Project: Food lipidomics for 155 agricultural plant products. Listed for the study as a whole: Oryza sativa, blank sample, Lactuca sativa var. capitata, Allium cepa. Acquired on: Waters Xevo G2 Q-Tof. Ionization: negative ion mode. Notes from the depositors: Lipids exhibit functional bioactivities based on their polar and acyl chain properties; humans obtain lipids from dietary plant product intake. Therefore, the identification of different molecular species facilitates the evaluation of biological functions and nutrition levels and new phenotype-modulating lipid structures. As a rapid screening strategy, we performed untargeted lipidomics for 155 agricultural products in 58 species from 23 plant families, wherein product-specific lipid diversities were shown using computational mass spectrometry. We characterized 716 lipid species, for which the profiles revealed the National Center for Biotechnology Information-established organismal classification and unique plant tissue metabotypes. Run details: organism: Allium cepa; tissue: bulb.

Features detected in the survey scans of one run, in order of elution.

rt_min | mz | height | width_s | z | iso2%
4.73 | 767.4185 | 2.4e2 | 3 | - | -
4.73 | 945.5681 | 2.1e2 | 3 | - | -
4.74 | 124.0531 | 4.0e2 | 2 | - | -
4.74 | 1018.6634 | 3.8e2 | 2 | - | -
4.74 | 827.5818 | 3.1e2 | 3 | - | -
4.74 | 123.0564 | 2.5e2 | 2 | - | -
4.75 | 821.5583 | 4.2e2 | 4 | 1 | -
4.76 | 322.7176 | 4.5e2 | 4 | - | -
4.76 | 257.8166 | 3.1e2 | 2 | - | -
4.76 | 944.5591 | 2.2e2 | 2 | - | -
4.76 | 789.4026 | 1.9e2 | 3 | - | -
4.76 | 918.5496 | 1.8e2 | 2 | - | -
4.76 | 146.8788 | 3.2e2 | 2 | - | -
4.76 | 898.5975 | 2.9e2 | 2 | - | -
4.77 | 1017.6676 | 6.3e2 | 4 | - | -
4.77 | 142.8843 | 3.0e2 | 5 | - | -
4.77 | 134.0362 | 2.6e2 | 2 | - | -
4.77 | 832.5766 | 3.0e2 | 2 | - | -
4.77 | 485.2826 | 2.8e2 | 3 | - | -
4.77 | 823.5662 | 1.9e2 | 2 | - | -
4.78 | 691.4373 | 6.5e2 | 2 | - | -
4.78 | 144.8828 | 5.3e2 | 2 | - | -
4.78 | 775.5907 | 5.1e2 | 2 | - | -
4.78 | 794.5350 | 3.5e2 | 3 | - | -
4.78 | 320.7178 | 3.2e2 | 2 | - | -
4.78 | 716.5252 | 2.5e2 | 4 | - | -
4.78 | 169.8778 | 2.4e2 | 3 | - | -
4.78 | 322.7061 | 2.4e2 | 2 | - | -
4.78 | 851.6133 | 5.0e2 | 2 | - | -
4.78 | 818.5870 | 3.7e2 | 2 | - | -
4.78 | 976.6255 | 1.8e2 | 2 | - | -
4.79 | 912.6024 | 6.6e2 | 4 | - | -
4.79 | 822.5684 | 3.2e2 | 2 | - | -
4.79 | 818.5454 | 2.3e2 | 2 | - | -
4.80 | 691.4293 | 5.8e2 | 3 | - | -
4.80 | 975.6107 | 4.8e2 | 3 | - | -
4.80 | 697.4743 | 3.6e2 | 2 | - | -
4.80 | 692.4477 | 3.1e2 | 2 | - | -
4.80 | 177.9001 | 2.8e2 | 2 | - | -
4.80 | 257.8200 | 1.8e2 | 4 | - | -
4.80 | 878.6379 | 6.2e2 | 2 | - | -
4.80 | 806.5845 | 3.7e2 | 2 | - | -
4.80 | 123.0578 | 2.9e2 | 3 | - | -
4.81 | 877.6366 | 6.4e2 | 4 | - | -
4.81 | 917.6114 | 3.6e2 | 2 | - | -
4.81 | 672.4677 | 3.3e2 | 2 | - | -
4.81 | 134.8990 | 2.3e2 | 2 | - | -
4.81 | 882.5616 | 2.1e2 | 1 | - | -
4.81 | 157.9313 | 1.8e2 | 2 | - | -
4.81 | 974.6309 | 3.5e2 | 4 | - | -
4.81 | 821.5506 | 2.9e2 | 2 | - | -
4.81 | 789.4054 | 4.3e2 | 2 | - | -
4.82 | 691.4371 | 5.7e2 | 2 | - | -
4.82 | 912.6201 | 5.3e2 | 3 | 1 | -
4.82 | 221.8457 | 3.5e2 | 3 | - | -
4.82 | 167.8778 | 3.4e2 | 2 | - | -
4.82 | 818.5594 | 2.1e2 | 2 | - | -
4.83 | 101.9348 | 4.6e2 | 1 | - | -
4.83 | 826.5602 | 3.5e2 | 4 | - | -
4.83 | 805.5752 | 6.2e2 | 5 | - | -
4.83 | 832.5995 | 4.5e2 | 2 | - | -
4.83 | 320.7183 | 4.4e2 | 1 | - | -
4.83 | 846.5524 | 2.7e2 | 2 | - | -
4.83 | 913.5930 | 2.2e2 | 3 | - | -
4.84 | 852.6192 | 3.1e2 | 2 | - | -
4.84 | 148.0513 | 2.4e2 | 2 | - | -
4.85 | 221.8369 | 2.8e2 | 2 | - | -
4.85 | 716.5152 | 1.8e2 | 3 | - | -
4.85 | 137.0113 | 3.0e2 | 2 | - | -
4.86 | 744.5528 | 6.3e2 | 4 | - | -
4.86 | 199.8084 | 5.2e2 | 4 | - | -
4.86 | 318.7175 | 2.0e2 | 2 | - | -
4.86 | 831.5980 | 5.6e2 | 2 | - | -
4.86 | 776.6235 | 5.2e2 | 2 | - | -
4.86 | 144.9256 | 4.4e2 | 2 | - | -
4.86 | 695.4638 | 4.3e2 | 6 | - | -
4.87 | 767.4058 | 4.5e2 | 2 | - | -
4.87 | 697.4750 | 3.9e2 | 2 | - | -
4.87 | 136.0510 | 1.8e2 | 3 | - | -
4.87 | 802.5605 | 4.7e2 | 2 | - | -
4.87 | 142.8822 | 3.8e2 | 3 | - | -
4.88 | 320.7154 | 5.5e2 | 1 | - | -
4.89 | 1166.7725 | 4.4e2 | 2 | - | -
4.89 | 255.8236 | 3.6e2 | 1 | - | -
4.89 | 159.9780 | 2.7e2 | 4 | - | -
4.89 | 261.8960 | 2.7e2 | 3 | - | -
4.89 | 954.4989 | 2.5e2 | 3 | - | -
4.89 | 861.6291 | 2.2e2 | 2 | - | -
4.89 | 856.5872 | 3.8e2 | 1 | - | -
4.89 | 831.5709 | 3.8e2 | 3 | - | -
4.89 | 694.4593 | 3.0e2 | 2 | - | -
4.89 | 767.3958 | 2.4e2 | 2 | - | -
4.89 | 844.6041 | 2.0e2 | 3 | - | -
4.90 | 777.6186 | 4.6e2 | 1 | - | -
4.90 | 829.5767 | 4.0e2 | 3 | - | -
4.90 | 673.4802 | 1.9e2 | 4 | - | -
4.91 | 1213.7671 | 5.2e2 | 1 | - | -
4.91 | 1202.7373 | 2.4e2 | 4 | - | -
4.91 | 691.4274 | 5.7e2 | 6 | - | -
4.91 | 221.8398 | 3.6e2 | 1 | - | -
4.91 | 831.5884 | 4.9e2 | 2 | - | -
4.91 | 134.0371 | 2.2e2 | 5 | - | -
4.91 | 870.5021 | 1.9e2 | 2 | - | -
4.92 | 759.6134 | 6.0e2 | 4 | - | -
4.92 | 1212.7755 | 5.7e2 | 4 | - | -
4.92 | 160.8433 | 3.4e2 | 2 | - | -
4.92 | 116.9283 | 1.9e2 | 3 | - | -
4.93 | 137.0065 | 2.3e2 | 4 | - | -
4.93 | 803.5666 | 2.0e2 | 2 | - | -
4.93 | 261.8965 | 2.4e2 | 2 | - | -
4.93 | 821.5656 | 2.2e2 | 4 | - | -
4.93 | 177.9052 | 1.9e2 | 2 | - | -
4.94 | 322.7192 | 4.5e2 | 4 | - | -
4.94 | 144.9249 | 3.0e2 | 1 | - | -
4.94 | 859.6091 | 3.6e2 | 3 | - | -
4.94 | 868.5283 | 1.8e2 | 2 | - | -
4.94 | 800.6120 | 6.3e2 | 4 | - | -
4.95 | 833.6010 | 2.3e2 | 5 | - | -
4.95 | 123.0583 | 2.2e2 | 2 | - | -
4.95 | 840.5829 | 2.0e2 | 3 | - | -
4.96 | 842.6400 | 6.2e2 | 4 | 1 | -
4.96 | 771.5729 | 5.9e2 | 6 | - | -
4.96 | 137.0267 | 4.3e2 | 2 | - | -
4.96 | 883.5444 | 3.9e2 | 1 | - | -
4.96 | 826.6374 | 3.2e2 | 3 | - | -
4.96 | 769.4025 | 1.8e2 | 3 | - | -
4.96 | 832.6022 | 6.2e2 | 4 | - | -
4.96 | 695.4596 | 5.0e2 | 4 | - | -
4.96 | 320.7168 | 3.8e2 | 5 | - | -
4.97 | 805.5817 | 3.1e2 | 5 | - | -
4.97 | 796.6286 | 1.8e2 | 2 | - | -
4.97 | 324.7095 | 2.9e2 | 3 | - | -
4.97 | 255.8246 | 2.6e2 | 5 | - | -
4.98 | 828.5736 | 5.4e2 | 3 | - | -
4.98 | 856.5459 | 2.5e2 | 2 | - | -
4.98 | 318.7149 | 1.8e2 | 1 | - | -
4.99 | 160.8425 | 2.7e2 | 1 | - | -
4.99 | 829.5936 | 2.2e2 | 2 | - | -
4.99 | 672.4721 | 5.2e2 | 2 | - | -
4.99 | 802.5613 | 3.5e2 | 2 | - | -
4.99 | 130.0425 | 2.2e2 | 2 | - | -
5.00 | 693.4550 | 6.6e2 | 4 | - | -
5.00 | 931.6183 | 4.6e2 | 2 | - | -
5.01 | 692.4406 | 4.2e2 | 6 | - | -
5.01 | 829.5681 | 3.6e2 | 2 | - | -
5.01 | 833.6118 | 2.9e2 | 2 | - | -
5.01 | 695.4609 | 5.5e2 | 4 | - | -
5.02 | 771.5843 | 2.8e2 | 2 | - | -
5.02 | 144.8818 | 6.0e2 | 3 | - | -
5.02 | 927.5917 | 2.3e2 | 2 | - | -
5.02 | 865.6424 | 2.8e2 | 3 | - | -
5.02 | 699.4957 | 2.8e2 | 2 | - | -
5.03 | 804.5672 | 5.3e2 | 2 | - | -
5.03 | 221.8433 | 4.8e2 | 8 | - | -
5.04 | 694.4490 | 4.8e2 | 5 | - | -
5.04 | 201.9580 | 6.0e2 | 2 | - | -
5.04 | 864.6395 | 3.5e2 | 3 | - | -
5.04 | 673.4802 | 2.1e2 | 3 | - | -
5.05 | 826.5730 | 5.8e2 | 2 | - | -
5.05 | 858.6018 | 5.2e2 | 3 | - | -
5.05 | 123.0565 | 3.8e2 | 2 | - | -
5.05 | 926.6172 | 3.4e2 | 3 | - | -
5.05 | 1051.7366 | 2.7e2 | 3 | - | -
5.05 | 127.0517 | 2.5e2 | 3 | - | -
5.05 | 848.5877 | 2.2e2 | 2 | - | -
5.05 | 880.5473 | 1.8e2 | 3 | - | -
5.06 | 589.5167 | 5.6e2 | 2 | - | -
5.06 | 1051.7197 | 2.0e2 | 3 | - | -
5.06 | 199.8063 | 4.4e2 | 3 | - | -
5.06 | 1050.7479 | 6.2e2 | 2 | - | -
5.07 | 858.6172 | 6.6e2 | 5 | - | -
5.07 | 804.5684 | 4.8e2 | 2 | - | -
5.07 | 832.6040 | 2.4e2 | 3 | - | -
5.07 | 159.9789 | 2.2e2 | 2 | - | -
5.07 | 828.5825 | 4.7e2 | 3 | - | -
5.07 | 144.8819 | 3.7e2 | 2 | - | -
5.08 | 671.4726 | 5.8e2 | 2 | - | -
5.08 | 134.0344 | 2.0e2 | 8 | - | -
5.08 | 831.6003 | 2.5e2 | 1 | - | -
5.08 | 136.0528 | 2.3e2 | 7 | - | -
5.09 | 174.9542 | 3.0e2 | 2 | - | -
5.09 | 940.5593 | 2.3e2 | 2 | - | -
5.09 | 697.4914 | 4.0e2 | 2 | - | -
5.09 | 257.8156 | 1.9e2 | 4 | - | -
5.09 | 816.5772 | 1.8e2 | 3 | - | -
5.10 | 106.0418 | 3.7e2 | 2 | - | -
5.10 | 802.5564 | 2.4e2 | 3 | - | -
5.10 | 791.4148 | 2.0e2 | 1 | - | -
5.11 | 177.9044 | 2.3e2 | 3 | - | -
5.11 | 187.9424 | 2.0e2 | 2 | - | -
5.11 | 818.5367 | 1.9e2 | 3 | - | -
5.11 | 121.0373 | 1.8e2 | 2 | - | -
5.12 | 137.0347 | 3.1e2 | 3 | - | -
5.12 | 318.7162 | 2.5e2 | 1 | - | -
5.12 | 144.9216 | 2.0e2 | 2 | - | -
5.13 | 826.6268 | 5.0e2 | 2 | - | -
5.13 | 221.8404 | 4.9e2 | 2 | - | -
5.13 | 648.5730 | 2.6e2 | 1 | - | -
5.13 | 831.6040 | 2.0e2 | 2 | - | -
5.14 | 199.8081 | 5.8e2 | 2 | - | -
5.14 | 695.4701 | 5.2e2 | 1 | - | -
5.14 | 884.5412 | 3.1e2 | 4 | - | -
5.14 | 134.0373 | 1.9e2 | 3 | - | -
5.14 | 600.5250 | 4.7e2 | 3 | - | -
5.14 | 144.8799 | 4.0e2 | 4 | - | -
5.14 | 106.0417 | 2.6e2 | 3 | - | -
5.15 | 802.5633 | 4.3e2 | 3 | - | -
5.15 | 804.5731 | 3.5e2 | 4 | 1 | -
5.15 | 159.9743 | 3.4e2 | 1 | - | -
5.16 | 723.5401 | 6.2e2 | 4 | - | -
5.16 | 828.5819 | 3.7e2 | 4 | - | -
5.16 | 794.3812 | 3.0e2 | 2 | - | -
5.16 | 257.8180 | 2.6e2 | 3 | - | -
5.16 | 830.5823 | 3.4e2 | 2 | - | -
5.16 | 142.8846 | 3.0e2 | 2 | - | -
5.16 | 672.4737 | 2.8e2 | 2 | - | -
5.17 | 724.5282 | 4.6e2 | 4 | - | -
5.17 | 670.4455 | 5.2e2 | 2 | - | -
5.18 | 187.9404 | 2.9e2 | 2 | - | -
5.18 | 673.4661 | 2.3e2 | 1 | - | -
5.18 | 864.5854 | 1.9e2 | 3 | - | -
5.18 | 395.3873 | 1.8e2 | 2 | - | -
5.18 | 221.8424 | 5.1e2 | 4 | - | -
5.18 | 693.4405 | 4.3e2 | 2 | - | -
5.19 | 144.9254 | 4.2e2 | 1 | - | -
5.19 | 940.5579 | 4.1e2 | 2 | - | -
5.19 | 694.4534 | 3.7e2 | 3 | - | -
5.19 | 257.8159 | 2.9e2 | 2 | - | -
5.19 | 144.8845 | 3.8e2 | 2 | - | -
5.19 | 672.4627 | 3.8e2 | 4 | - | -
5.19 | 101.9319 | 3.1e2 | 2 | - | -
5.20 | 395.3919 | 5.0e2 | 2 | - | -
5.20 | 697.4780 | 2.9e2 | 4 | - | -
5.20 | 142.8839 | 1.8e2 | 2 | - | -
5.21 | 324.7106 | 2.7e2 | 2 | - | -
5.21 | 698.4852 | 1.9e2 | 2 | - | -
5.22 | 199.8084 | 5.8e2 | 1 | - | -
5.22 | 695.4588 | 5.3e2 | 8 | - | -
5.22 | 767.4194 | 4.2e2 | 2 | - | -
5.22 | 945.6470 | 3.5e2 | 2 | - | -
5.22 | 802.6182 | 2.3e2 | 1 | - | -
5.22 | 324.7152 | 1.9e2 | 4 | - | -
5.23 | 144.8804 | 4.3e2 | 2 | - | -
5.23 | 121.0402 | 1.8e2 | 2 | - | -
5.23 | 928.6991 | 1.8e2 | 2 | - | -
5.24 | 99.9238 | 1.8e2 | 2 | - | -
5.24 | 102.9316 | 1.8e2 | 4 | - | -
5.24 | 932.6926 | 6.3e2 | 1 | - | -
5.24 | 107.0233 | 2.5e2 | 2 | - | -
5.24 | 159.9774 | 2.4e2 | 3 | - | -
5.24 | 696.4688 | 1.9e2 | 2 | - | -
5.24 | 672.4664 | 5.4e2 | 3 | - | -
5.25 | 691.4452 | 5.5e2 | 4 | - | -
5.25 | 322.7153 | 4.8e2 | 5 | - | -
5.25 | 123.0557 | 3.1e2 | 3 | - | -
5.25 | 931.7022 | 2.6e2 | 1 | - | -
5.25 | 944.5882 | 2.3e2 | 2 | - | -
5.25 | 933.7031 | 1.9e2 | 2 | - | -
5.26 | 891.6812 | 2.0e2 | 2 | - | -
5.26 | 182.8370 | 2.0e2 | 2 | - | -
5.26 | 134.8933 | 3.0e2 | 2 | - | -
5.26 | 101.9350 | 2.6e2 | 1 | - | -
5.26 | 946.6211 | 2.1e2 | 1 | - | -
5.27 | 960.6044 | 1.9e2 | 2 | - | -
5.27 | 956.6645 | 4.0e2 | 4 | - | -
5.27 | 673.4803 | 3.3e2 | 2 | - | -
5.27 | 162.8403 | 2.6e2 | 2 | - | -
5.27 | 1020.5229 | 2.2e2 | 3 | - | -
5.27 | 137.0105 | 3.0e2 | 5 | - | -
5.27 | 769.5811 | 2.7e2 | 3 | - | -
5.28 | 1004.6613 | 4.1e2 | 3 | - | -
5.28 | 124.0545 | 2.6e2 | 2 | - | -
5.28 | 142.8810 | 2.2e2 | 3 | - | -
5.28 | 830.5831 | 2.1e2 | 4 | - | -
5.28 | 692.4398 | 4.6e2 | 3 | - | -
5.28 | 695.4739 | 4.3e2 | 2 | - | -
5.28 | 1046.6895 | 2.9e2 | 1 | - | -
5.28 | 1024.5412 | 2.2e2 | 2 | - | -
5.29 | 926.7018 | 3.6e2 | 4 | - | -
5.29 | 829.5919 | 3.0e2 | 1 | - | -
5.29 | 136.0519 | 1.8e2 | 2 | - | -
5.29 | 144.8810 | 4.8e2 | 2 | - | -
5.29 | 159.9713 | 2.6e2 | 2 | - | -
5.30 | 844.6040 | 5.7e2 | 2 | - | -
5.30 | 843.6707 | 4.9e2 | 2 | - | -
5.30 | 857.6171 | 2.3e2 | 1 | - | -
5.30 | 261.8940 | 1.9e2 | 3 | - | -
5.30 | 784.5792 | 3.4e2 | 2 | - | -
5.31 | 1046.7062 | 4.4e2 | 2 | - | -
5.31 | 1045.6993 | 3.9e2 | 3 | - | -
5.31 | 529.4382 | 3.2e2 | 3 | - | -
5.31 | 692.4270 | 3.2e2 | 4 | - | -
5.32 | 906.6549 | 3.9e2 | 2 | - | -
5.32 | 134.0409 | 3.0e2 | 1 | - | -
5.32 | 142.8839 | 2.8e2 | 3 | - | -
5.32 | 159.9764 | 2.2e2 | 1 | - | -
5.33 | 101.9321 | 3.9e2 | 2 | - | -
5.33 | 804.6519 | 3.2e2 | 1 | - | -
5.33 | 123.0551 | 4.6e2 | 2 | - | -
5.33 | 106.0399 | 2.5e2 | 7 | - | -
5.34 | 221.8429 | 5.0e2 | 5 | - | -
5.34 | 219.9453 | 2.7e2 | 2 | - | -
5.34 | 767.4148 | 3.5e2 | 2 | - | -
5.34 | 160.8407 | 2.1e2 | 3 | - | -
5.34 | 872.6822 | 1.9e2 | 1 | - | -
5.35 | 124.0526 | 2.4e2 | 2 | - | -
5.35 | 322.7219 | 4.6e2 | 2 | - | -
5.35 | 786.6367 | 4.4e2 | 3 | - | -
5.35 | 144.8805 | 3.6e2 | 4 | - | -
5.35 | 199.8039 | 3.9e2 | 3 | - | -
5.35 | 255.8207 | 3.2e2 | 2 | - | -
5.35 | 772.5884 | 2.7e2 | 3 | - | -
5.35 | 940.5659 | 1.8e2 | 2 | - | -
5.36 | 187.9445 | 2.7e2 | 2 | - | -
5.36 | 101.9358 | 2.2e2 | 2 | - | -
5.36 | 692.4504 | 4.3e2 | 2 | - | -
5.36 | 862.6635 | 3.5e2 | 2 | - | -
5.36 | 1240.8146 | 2.4e2 | 2 | - | -
5.36 | 541.4700 | 2.2e2 | 3 | - | -
5.36 | 926.6218 | 2.0e2 | 2 | - | -
5.37 | 890.6668 | 3.6e2 | 2 | - | -
5.37 | 790.4135 | 4.1e2 | 1 | - | -
5.37 | 856.6042 | 5.6e2 | 5 | - | -
5.37 | 673.4862 | 2.2e2 | 3 | - | -
5.38 | 123.0558 | 2.6e2 | 2 | - | -
5.38 | 673.4709 | 3.5e2 | 2 | - | -
5.38 | 221.8417 | 3.0e2 | 2 | - | -
5.38 | 159.9750 | 2.5e2 | 8 | - | -
5.39 | 872.6707 | 4.5e2 | 2 | - | -
5.39 | 869.5926 | 2.7e2 | 4 | - | -
5.39 | 873.6923 | 2.3e2 | 2 | - | -
5.40 | 828.5677 | 3.6e2 | 2 | - | -
5.40 | 199.8039 | 4.4e2 | 4 | - | -
5.41 | 791.4132 | 3.6e2 | 2 | - | -
5.41 | 697.4901 | 2.8e2 | 4 | - | -
5.41 | 670.4480 | 6.1e2 | 3 | - | -
5.41 | 872.6842 | 4.8e2 | 2 | - | -
5.41 | 767.4119 | 3.0e2 | 1 | - | -
5.41 | 124.0510 | 2.4e2 | 6 | - | -
5.41 | 862.6326 | 5.8e2 | 3 | - | -
5.41 | 144.8833 | 5.7e2 | 3 | - | -
5.41 | 320.7123 | 3.7e2 | 2 | - | -
5.41 | 824.6468 | 2.5e2 | 2 | - | -
5.41 | 672.5723 | 2.5e2 | 2 | - | -
5.42 | 887.6538 | 5.8e2 | 2 | 1 | -
5.42 | 699.5837 | 4.1e2 | 2 | - | -
5.43 | 219.8458 | 5.7e2 | 2 | - | -
5.43 | 148.0530 | 4.3e2 | 2 | - | -
5.43 | 862.6476 | 5.7e2 | 4 | - | -
5.43 | 123.0582 | 3.6e2 | 2 | - | -
5.43 | 984.6124 | 2.7e2 | 2 | - | -
5.44 | 322.7124 | 3.8e2 | 1 | - | -
5.44 | 672.4602 | 4.2e2 | 2 | - | -
5.44 | 697.4785 | 3.0e2 | 6 | - | -
5.44 | 324.7149 | 2.9e2 | 1 | - | -
5.44 | 318.7168 | 2.0e2 | 1 | - | -
5.45 | 871.6802 | 6.0e2 | 2 | - | -
5.45 | 845.6070 | 6.2e2 | 2 | - | -
5.45 | 682.5978 | 4.6e2 | 2 | - | -
5.45 | 187.9390 | 1.9e2 | 3 | - | -
5.46 | 1001.7413 | 6.4e2 | 6 | - | -
5.46 | 320.7173 | 4.4e2 | 3 | - | -
5.46 | 767.4198 | 2.9e2 | 3 | - | -
5.47 | 843.5839 | 5.9e2 | 3 | - | -
5.47 | 672.4678 | 3.3e2 | 2 | - | -
5.47 | 692.4423 | 3.2e2 | 2 | - | -
5.47 | 1002.7552 | 4.7e2 | 2 | - | -
5.47 | 940.5488 | 2.7e2 | 1 | - | -
5.47 | 830.5824 | 2.4e2 | 2 | - | -
5.48 | 871.6624 | 4.7e2 | 3 | - | -
5.48 | 790.4010 | 2.2e2 | 3 | - | -
5.49 | 670.4482 | 6.6e2 | 3 | - | -
5.49 | 111.0221 | 4.4e2 | 2 | - | -
5.49 | 694.4516 | 2.5e2 | 3 | - | -
5.49 | 791.4350 | 4.3e2 | 1 | - | -
5.49 | 696.4692 | 1.8e2 | 5 | - | -
5.50 | 892.6637 | 5.4e2 | 3 | - | -
5.50 | 919.6772 | 4.3e2 | 2 | - | -
5.50 | 137.0114 | 1.8e2 | 3 | - | -
5.51 | 868.5913 | 2.9e2 | 1 | - | -
5.51 | 866.5940 | 2.5e2 | 2 | - | -
5.51 | 902.6959 | 4.7e2 | 3 | 1 | -
5.52 | 144.8805 | 4.2e2 | 3 | - | -
5.52 | 199.8043 | 3.5e2 | 2 | - | -
5.52 | 828.5703 | 2.6e2 | 3 | - | -
5.52 | 144.9235 | 2.5e2 | 2 | - | -
5.52 | 903.6781 | 6.2e2 | 2 | - | -
5.52 | 944.5406 | 4.0e2 | 1 | - | -
5.52 | 320.7176 | 3.5e2 | 8 | - | -
5.52 | 123.0573 | 3.0e2 | 3 | - | -
5.53 | 322.7128 | 3.7e2 | 3 | - | -
5.53 | 199.8099 | 3.6e2 | 2 | - | -
5.53 | 672.4602 | 3.3e2 | 3 | - | -
5.53 | 788.6527 | 3.1e2 | 5 | - | -
5.53 | 194.9069 | 2.8e2 | 1 | - | -
5.53 | 896.5687 | 5.2e2 | 2 | 1 | -
5.54 | 673.4802 | 3.2e2 | 2 | - | -
5.54 | 144.8852 | 3.0e2 | 2 | - | -
5.54 | 200.8623 | 2.6e2 | 1 | - | -
5.54 | 942.5678 | 2.0e2 | 1 | - | -
